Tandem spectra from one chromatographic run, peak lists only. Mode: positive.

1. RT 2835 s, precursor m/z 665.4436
184.1623 : 6
541.7216 : 14
552.6034 : 6
553.5884 : 8
605.8471 : 5
607.5546 : 62
608.5779 : 49
609.5662 : 100
610.6783 : 5
620.7462 : 3
629.8867 : 7
646.7640 : 15
647.7939 : 22
648.6580 : 5

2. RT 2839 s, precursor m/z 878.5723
287.0695 : 100
287.8652 : 8
623.4345 : 8
679.0776 : 8
679.8411 : 11
693.8268 : 15
700.7928 : 10
793.5397 : 9
818.6710 : 7
820.8512 : 17
842.7428 : 8
860.1832 : 13
860.9006 : 45
861.8314 : 28

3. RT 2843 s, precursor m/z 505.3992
134.8630 : 22
174.1520 : 28
189.1363 : 39
249.2930 : 33
393.6729 : 29
417.5106 : 24
433.4312 : 24
445.6907 : 55
449.5469 : 34
459.7366 : 57
460.6963 : 37
463.6758 : 31
488.6963 : 100
497.0325 : 48

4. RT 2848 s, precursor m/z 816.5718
184.1912 : 12
184.8755 : 8
210.2560 : 10
322.1548 : 11
463.5222 : 12
534.3973 : 9
631.8850 : 100
641.7473 : 7
675.8982 : 12
729.8563 : 12
757.8082 : 9
782.8129 : 27
798.8479 : 59
799.9696 : 23

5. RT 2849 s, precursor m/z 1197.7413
387.3588 : 39
388.2376 : 36
528.8672 : 46
598.3969 : 37
617.8481 : 44
623.4786 : 100
764.6495 : 34
828.8252 : 33
845.1823 : 51
899.9932 : 34
917.7937 : 51
997.8966 : 77
1006.2665 : 82
1178.0698 : 37

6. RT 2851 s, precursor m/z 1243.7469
768.6956 : 19
837.9453 : 31
853.8113 : 18
884.0439 : 14
895.1799 : 15
929.9236 : 24
931.1202 : 39
971.9272 : 22
1041.1182 : 13
1051.2786 : 12
1084.1304 : 19
1184.2238 : 30
1208.1445 : 16
1226.2538 : 100

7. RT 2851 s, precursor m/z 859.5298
283.2351 : 16
284.1462 : 12
285.2806 : 3
477.4174 : 3
576.8430 : 4
577.7488 : 7
597.6604 : 5
598.8389 : 9
599.7123 : 100
600.5410 : 4
617.7539 : 3
674.9034 : 5
801.8008 : 4
841.8398 : 16

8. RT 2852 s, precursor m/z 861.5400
479.3443 : 32
497.3609 : 57
499.4518 : 19
501.4009 : 16
519.6956 : 13
575.7056 : 14
579.5721 : 12
600.8411 : 13
601.6714 : 90
676.9500 : 36
715.5784 : 28
803.8700 : 21
843.7896 : 100
844.8517 : 23

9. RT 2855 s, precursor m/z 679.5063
124.9998 : 2
184.0732 : 100
185.0767 : 27
186.0775 : 13

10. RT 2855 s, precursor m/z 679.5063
184.1187 : 100
185.1369 : 26
186.1135 : 11
662.7610 : 1

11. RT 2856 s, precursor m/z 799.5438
184.1583 : 16
363.3817 : 18
493.5146 : 9
494.4677 : 10
627.7681 : 32
645.8626 : 8
701.7815 : 15
712.6794 : 18
739.8660 : 12
740.8157 : 17
741.8816 : 8
763.9185 : 9
777.2574 : 8
781.7878 : 100

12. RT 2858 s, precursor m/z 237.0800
116.9680 : 52
134.9785 : 7
152.9890 : 2
195.0358 : 100
237.0829 : 13

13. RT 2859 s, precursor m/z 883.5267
265.1160 : 2
283.0981 : 75
284.2193 : 2
601.6797 : 36
621.6576 : 3
622.6934 : 10
623.7112 : 100
624.6801 : 2
641.6638 : 8

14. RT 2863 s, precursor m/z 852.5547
184.1176 : 31
496.4531 : 21
601.5994 : 11
705.2556 : 14
759.0990 : 12
768.0079 : 14
775.9918 : 13
789.9329 : 13
794.8713 : 23
809.0394 : 16
817.9655 : 17
818.8784 : 16
834.8555 : 100
835.9807 : 11

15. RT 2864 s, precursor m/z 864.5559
500.4009 : 10
504.4342 : 11
653.6457 : 46
679.8818 : 13
681.8160 : 10
693.7734 : 9
694.6637 : 88
787.6467 : 37
805.7612 : 100
806.8727 : 11
828.7562 : 9
833.0547 : 10
846.7450 : 88
847.8464 : 44

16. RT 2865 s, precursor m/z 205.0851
71.8840 : 2
94.0015 : 3
97.8600 : 5
121.9103 : 3
129.1417 : 5
135.1731 : 16
147.1308 : 12
149.1177 : 100
159.0250 : 7
161.9406 : 15
164.1017 : 5
169.0009 : 10
190.2307 : 10
198.8826 : 8

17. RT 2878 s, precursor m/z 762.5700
184.1767 : 17
185.0650 : 3
575.8378 : 10
576.7415 : 18
577.7756 : 100
578.6090 : 3
603.9333 : 2
621.7684 : 15
704.0112 : 2
704.8674 : 16
719.8578 : 1
744.7770 : 3
745.9261 : 1

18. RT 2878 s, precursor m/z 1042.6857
498.6706 : 3
538.6902 : 19
556.7080 : 100
557.6550 : 4
718.7412 : 28
719.3641 : 2
821.7328 : 2
879.2396 : 2
880.8514 : 51
881.6837 : 2
951.3831 : 3
951.9890 : 10
1024.8539 : 8
1026.0868 : 1

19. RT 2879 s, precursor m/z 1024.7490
227.2404 : 44
255.2914 : 15
283.2944 : 100
284.1551 : 4
309.3392 : 2
327.3854 : 2
487.4971 : 2
531.5133 : 2
538.7429 : 4
543.5557 : 3
587.5883 : 3
862.9191 : 1
1006.8596 : 3
1007.9189 : 17

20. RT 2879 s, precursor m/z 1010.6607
324.1883 : 5
436.9407 : 5
489.0127 : 5
506.7761 : 20
668.7068 : 6
671.9186 : 5
683.6356 : 5
686.6948 : 6
898.1392 : 8
962.0503 : 14
977.2783 : 20
979.0952 : 8
992.8931 : 100
993.9832 : 7

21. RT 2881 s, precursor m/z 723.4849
146.9824 : 9
184.0731 : 100
185.0762 : 19
201.7888 : 3
215.7837 : 3
309.2774 : 7
360.2489 : 3
400.9409 : 3
476.3102 : 5
521.4678 : 3
530.1955 : 3
540.4744 : 64
664.4669 : 30
704.5190 : 3

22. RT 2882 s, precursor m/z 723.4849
184.1668 : 21
309.3596 : 5
333.3886 : 4
362.4492 : 5
390.4497 : 20
391.4614 : 6
476.5618 : 4
609.8423 : 5
663.6365 : 7
664.7061 : 100
665.7909 : 4
704.8676 : 10
705.7025 : 21
706.8512 : 7

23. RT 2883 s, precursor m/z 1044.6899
539.7178 : 19
540.8446 : 16
556.7949 : 85
557.8037 : 100
558.7469 : 94
718.7358 : 17
719.6957 : 34
720.8268 : 33
881.1223 : 15
882.0614 : 44
882.9354 : 96
953.0145 : 12
953.8469 : 25
1027.1127 : 19

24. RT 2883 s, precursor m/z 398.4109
97.1010 : 5
111.1182 : 3
205.0792 : 4
208.1508 : 2
220.9607 : 2
254.7380 : 2
257.0783 : 2
270.8228 : 2
310.2900 : 2
338.3777 : 48
356.3885 : 100
368.3889 : 7
380.3882 : 46

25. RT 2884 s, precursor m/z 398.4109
113.0433 : 12
114.0913 : 5
141.1391 : 7
153.0906 : 6
200.1148 : 5
236.2797 : 6
299.3247 : 90
325.2387 : 5
337.3263 : 7
342.3231 : 6
354.4155 : 12
362.6786 : 8
371.4015 : 6
381.4710 : 100

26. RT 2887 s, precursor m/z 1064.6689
902.9363 : 100
903.9585 : 40

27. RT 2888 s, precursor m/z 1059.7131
689.5896 : 31
709.8588 : 42
763.8835 : 86
764.8016 : 98
809.6338 : 39
839.0198 : 77
912.2953 : 34
913.2815 : 65
940.0247 : 83
940.8934 : 100
948.2994 : 38
1025.1641 : 57
1027.1254 : 30
1042.3162 : 77

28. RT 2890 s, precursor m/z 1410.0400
703.7809 : 1
704.7493 : 73
705.7404 : 100
706.7157 : 25
718.7285 : 11
719.7515 : 14
720.7614 : 4
790.8861 : 1
887.8887 : 4
888.8207 : 6
889.8904 : 2
1350.3770 : 3
1351.3536 : 3

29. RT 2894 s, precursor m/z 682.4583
184.2029 : 33
185.1943 : 19
470.4760 : 18
497.6989 : 17
541.7552 : 34
619.0837 : 20
619.7206 : 61
624.7240 : 26
636.7953 : 18
637.6949 : 96
646.7783 : 18
663.8244 : 34
664.7696 : 82
665.6243 : 100

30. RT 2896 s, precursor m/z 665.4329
149.0596 : 8
191.1071 : 4
207.1379 : 5
439.1981 : 6
479.2354 : 18
495.2648 : 10
496.2708 : 5
497.2403 : 36
535.2969 : 44
552.3298 : 4
553.3016 : 22
591.3593 : 82
609.3660 : 8
647.4218 : 100

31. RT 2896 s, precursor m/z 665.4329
553.5623 : 2
591.5564 : 10
608.7394 : 3
609.5662 : 38
647.6426 : 100
648.6564 : 3

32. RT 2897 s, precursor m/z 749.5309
184.1538 : 33
185.1768 : 10
359.4100 : 18
389.6865 : 11
390.4704 : 98
391.4393 : 100
564.8127 : 35
577.6934 : 7
608.7880 : 19
651.8451 : 6
689.8311 : 8
713.7511 : 7
731.7451 : 69
732.9279 : 11

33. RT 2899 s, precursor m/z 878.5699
287.1763 : 46
609.6523 : 45
679.6678 : 84
704.8328 : 58
714.1877 : 48
742.7372 : 32
778.8993 : 33
780.4197 : 33
792.3542 : 36
793.8568 : 83
798.2863 : 41
820.1731 : 38
820.8767 : 43
861.1390 : 100

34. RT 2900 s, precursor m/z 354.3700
97.1276 : 3
104.1275 : 1
166.1730 : 1
175.1461 : 100
176.0262 : 5
179.1181 : 1
194.8611 : 2
267.2160 : 2
309.0180 : 2
311.7180 : 1
312.6667 : 3
334.8524 : 2
338.2534 : 1

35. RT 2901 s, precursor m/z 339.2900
119.1123 : 7
123.1471 : 26
125.0569 : 17
135.1794 : 100
151.1722 : 32
153.1522 : 19
157.1808 : 6
165.2123 : 40
183.1737 : 10
248.0585 : 7
297.2513 : 10

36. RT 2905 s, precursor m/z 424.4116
123.1086 : 15
186.1834 : 28
363.8775 : 40
366.0625 : 22
367.6697 : 35
369.4222 : 21
383.4576 : 15
388.6688 : 31
389.6970 : 25
394.6744 : 32
396.6588 : 100
405.2191 : 14
408.2368 : 48
409.6664 : 48

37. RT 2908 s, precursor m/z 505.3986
165.1664 : 5
251.2991 : 6
375.9003 : 6
435.5326 : 6
447.5024 : 19
449.4648 : 8
459.5117 : 7
461.9875 : 7
463.7111 : 7
469.8002 : 9
487.5507 : 100
488.5152 : 15
497.2000 : 28
498.1082 : 5

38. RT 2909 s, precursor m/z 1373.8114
533.0026 : 75
601.3444 : 59
651.0911 : 48
730.0070 : 59
852.7773 : 63
958.0425 : 66
1019.8785 : 73
1089.7108 : 61
1202.2224 : 52
1208.2068 : 51
1260.5958 : 61
1310.2612 : 66
1338.2281 : 73
1356.6177 : 100

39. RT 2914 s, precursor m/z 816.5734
184.1038 : 20
390.4527 : 8
536.4883 : 5
562.3712 : 14
575.7371 : 5
631.7693 : 100
632.4622 : 6
657.7577 : 5
675.8925 : 10
731.6887 : 5
742.6409 : 5
757.7214 : 6
798.8707 : 35
799.8381 : 20

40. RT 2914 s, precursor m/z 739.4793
91.0545 : 2
95.0858 : 2
125.0000 : 2
184.0731 : 100
185.0768 : 15
186.0771 : 6
227.2007 : 3
228.2042 : 2
255.2316 : 2
256.2369 : 2
377.2702 : 3
390.4133 : 2
488.3842 : 6
599.5030 : 4

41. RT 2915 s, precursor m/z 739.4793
184.1018 : 78
185.1182 : 18
364.3885 : 20
377.3748 : 53
475.4322 : 27
488.6616 : 30
500.5922 : 17
598.6624 : 17
599.7639 : 100
680.7546 : 33
681.7731 : 25
721.8157 : 28
722.7491 : 68
723.7167 : 24

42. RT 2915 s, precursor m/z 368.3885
135.1638 : 63
137.1799 : 33
163.9222 : 32
177.1282 : 29
184.1296 : 98
192.2145 : 25
223.1240 : 24
263.2057 : 23
281.2990 : 26
309.2831 : 54
316.1613 : 24
323.6773 : 37
327.1637 : 100
333.3436 : 60

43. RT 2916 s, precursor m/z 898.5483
571.4792 : 3
578.8143 : 2
625.6290 : 3
638.7782 : 5
699.7184 : 2
704.7919 : 100
713.8236 : 23
736.8481 : 2
800.9393 : 3
839.2313 : 3
841.0629 : 7
880.1029 : 3
880.9214 : 8
881.9513 : 6

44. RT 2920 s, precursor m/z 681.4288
184.0731 : 100
185.0766 : 41
186.0775 : 36
457.1756 : 13
481.2133 : 16
495.2691 : 10
513.2394 : 96
535.2969 : 18
537.2761 : 32
569.3021 : 53
591.3593 : 21
593.3372 : 13
625.3636 : 10
647.4214 : 15

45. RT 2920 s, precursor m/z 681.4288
184.2010 : 6
185.1712 : 3
186.1665 : 2
569.5086 : 14
591.6450 : 3
625.5682 : 100
626.2017 : 7
647.6766 : 12

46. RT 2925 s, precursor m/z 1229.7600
343.2679 : 37
529.2786 : 45
704.9419 : 54
709.5798 : 46
1038.4624 : 43
1085.8358 : 43
1112.0645 : 37
1117.3451 : 47
1118.3926 : 100
1170.2485 : 59
1172.0248 : 35
1176.0710 : 34
1184.9225 : 42
1212.4218 : 61

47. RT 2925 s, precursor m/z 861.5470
553.4905 : 4
555.6565 : 6
601.7538 : 100
602.8135 : 3
605.6546 : 4
619.8386 : 5
623.5658 : 7
675.9930 : 4
676.8726 : 12
696.2567 : 4
801.9049 : 5
837.4780 : 4
843.9658 : 19
844.9836 : 13

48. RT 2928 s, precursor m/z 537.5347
149.0446 : 70
167.0554 : 26
226.1806 : 14
281.0510 : 39
282.0518 : 43
299.0614 : 88
300.0620 : 100
322.9138 : 21
345.9753 : 19
360.0272 : 17
415.0366 : 16
416.0375 : 56
419.8513 : 44
478.8625 : 46

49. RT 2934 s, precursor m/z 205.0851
57.9493 : 7
109.1163 : 6
121.0157 : 18
126.8365 : 9
140.1006 : 2
146.0145 : 10
149.1423 : 100
164.1500 : 6
184.8765 : 2
188.2352 : 60

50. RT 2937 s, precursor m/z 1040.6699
466.2730 : 1
518.8121 : 4
536.6680 : 21
554.6079 : 5
698.7919 : 4
716.7115 : 2
768.8362 : 1
860.4016 : 5
861.0431 : 12
861.7640 : 2
878.9240 : 9
983.2294 : 1
1022.9009 : 100

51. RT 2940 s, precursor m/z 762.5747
184.2253 : 10
185.1902 : 2
186.0888 : 2
283.1888 : 2
505.2625 : 2
575.8501 : 11
576.6791 : 20
577.7180 : 91
578.7197 : 2
621.7896 : 2
704.8059 : 100
705.4281 : 3
707.8433 : 2
744.8954 : 6

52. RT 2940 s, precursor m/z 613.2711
240.2572 : 1
327.3943 : 1
340.1535 : 20
355.2684 : 1
357.3385 : 2
358.2758 : 3
593.8982 : 2
595.7202 : 29
596.4869 : 100

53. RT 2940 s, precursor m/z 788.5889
184.1176 : 28
185.0710 : 3
522.4780 : 2
601.7623 : 12
602.7579 : 13
603.7163 : 100
604.6660 : 2
730.8160 : 36
770.9503 : 7
771.7784 : 2

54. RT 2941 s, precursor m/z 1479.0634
448.9977 : 30
746.8916 : 46
752.6698 : 42
774.9607 : 29
790.1140 : 31
860.0264 : 60
1209.1218 : 40
1225.2075 : 27
1235.6497 : 29
1290.6074 : 33
1317.7860 : 100
1335.7224 : 27
1371.2438 : 27
1443.5121 : 30

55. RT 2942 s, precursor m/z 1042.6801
536.6654 : 6
537.7327 : 11
538.7853 : 12
556.7664 : 4
729.8517 : 3
821.7100 : 4
861.9382 : 6
862.9213 : 11
880.9048 : 5
895.8185 : 4
951.7764 : 26
1024.2473 : 8
1024.9661 : 100
1026.1011 : 4

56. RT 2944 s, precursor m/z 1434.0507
704.7467 : 99
705.7194 : 4
718.7635 : 16
728.7970 : 1
730.0776 : 4
730.7839 : 100
731.4166 : 5
744.8105 : 11
789.9739 : 1
815.8506 : 2
887.8811 : 5
913.8923 : 7
1374.7839 : 1
1375.5337 : 4

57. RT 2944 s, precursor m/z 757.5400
98.9837 : 2
109.1024 : 2
125.0001 : 3
135.1164 : 2
155.0103 : 12
184.0731 : 100
185.0766 : 24
186.0774 : 14
195.0023 : 2
199.1337 : 3
265.2534 : 3
309.2817 : 2
339.2899 : 14
592.1378 : 2

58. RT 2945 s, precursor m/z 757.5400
184.1338 : 33
185.2390 : 8
419.4374 : 13
460.6917 : 4
503.5064 : 6
598.9758 : 3
603.9116 : 5
616.7218 : 5
683.8187 : 9
698.6829 : 4
699.7996 : 8
712.6946 : 4
739.7683 : 100
740.6866 : 12

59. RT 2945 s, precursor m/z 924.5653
98.8768 : 6
103.8877 : 7
127.1423 : 5
133.0857 : 26
171.1370 : 18
184.0730 : 14
227.1997 : 21
255.2319 : 10
283.2629 : 100
284.2642 : 21
309.2783 : 77
310.2827 : 16
323.3246 : 6
546.2853 : 6

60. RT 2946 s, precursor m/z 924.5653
365.3824 : 1
457.4717 : 1
627.7700 : 1
730.7610 : 100
731.8300 : 3
764.7883 : 1
774.1001 : 1
862.8773 : 1
867.0166 : 1
890.0302 : 1
905.9260 : 2
907.3081 : 12
907.9769 : 6
915.9426 : 3

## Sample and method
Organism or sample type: Homo sapiens
Mass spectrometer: LTQ Orbitrap Velos
Study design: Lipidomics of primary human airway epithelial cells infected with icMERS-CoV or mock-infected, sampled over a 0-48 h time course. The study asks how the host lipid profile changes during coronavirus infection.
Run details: treatment: icMERS-CoV infection; time: 12 h; method: lipidomics LC-MS/MS positive mode, HSS T3 column, LTQ Orbitrap Velos; material: primary human airway epithelial cells
Data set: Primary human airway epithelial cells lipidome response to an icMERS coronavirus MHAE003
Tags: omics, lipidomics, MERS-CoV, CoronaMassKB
